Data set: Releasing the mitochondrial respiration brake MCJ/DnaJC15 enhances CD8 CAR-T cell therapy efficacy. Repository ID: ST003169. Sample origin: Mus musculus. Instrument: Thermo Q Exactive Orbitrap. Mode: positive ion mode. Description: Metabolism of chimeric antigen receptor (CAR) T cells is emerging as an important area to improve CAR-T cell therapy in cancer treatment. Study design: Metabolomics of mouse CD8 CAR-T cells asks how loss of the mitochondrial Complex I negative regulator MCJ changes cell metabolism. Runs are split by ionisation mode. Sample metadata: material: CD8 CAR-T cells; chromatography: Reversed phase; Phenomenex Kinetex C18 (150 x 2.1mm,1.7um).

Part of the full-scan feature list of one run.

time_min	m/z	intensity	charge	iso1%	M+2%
2.99	124.087	4.0e5	-	-	-
2.99	95.061	6.8e4	-	-	-
2.99	69.834	4.1e4	-	-	-
2.99	151.097	3.6e4	-	-	-
3.00	616.445	1.1e5	2	78	-
3.00	638.960	6.1e4	2	45	-
3.00	385.379	4.1e4	-	-	-
3.01	584.474	8.1e5	1	33	8
3.01	596.910	4.6e4	-	-	-
3.01	83.061	3.7e5	-	-	-
3.01	594.432	1.8e5	-	-	-
3.02	99.055	2.8e5	-	-	-
3.02	124.087	2.4e5	-	-	-
3.02	87.064	1.7e5	-	-	-
3.02	111.092	1.1e5	-	-	-
3.02	369.298	7.2e4	1	21	-
3.02	540.447	8.2e5	1	30	6
3.02	589.429	9.9e4	1	32	-
3.02	595.435	4.7e4	-	-	-
3.02	392.373	4.2e4	-	-	-
3.03	572.920	1.6e5	2	43	-
3.03	364.342	1.6e5	1	21	-
3.03	594.934	1.4e5	-	-	-
3.03	545.403	1.1e5	1	34	-
3.03	501.376	1.3e5	-	-	-
3.04	99.055	4.7e5	-	-	-
3.04	83.061	4.6e5	-	-	-
3.04	124.087	3.4e5	-	-	-
3.04	574.897	5.8e4	2	84	-
3.04	572.419	2.4e5	-	-	-
3.05	496.421	6.1e5	1	26	5
3.05	480.426	4.6e4	-	-	-
3.05	452.395	4.1e5	1	25	4
3.05	550.406	4.1e5	2	56	-
3.05	457.350	1.5e5	1	28	-
3.05	552.883	7.8e4	2	78	-
3.05	502.380	4.4e4	-	-	-
3.06	80.037	3.0e5	-	-	-
3.06	528.393	5.5e5	2	56	-
3.06	408.368	2.4e5	1	23	-
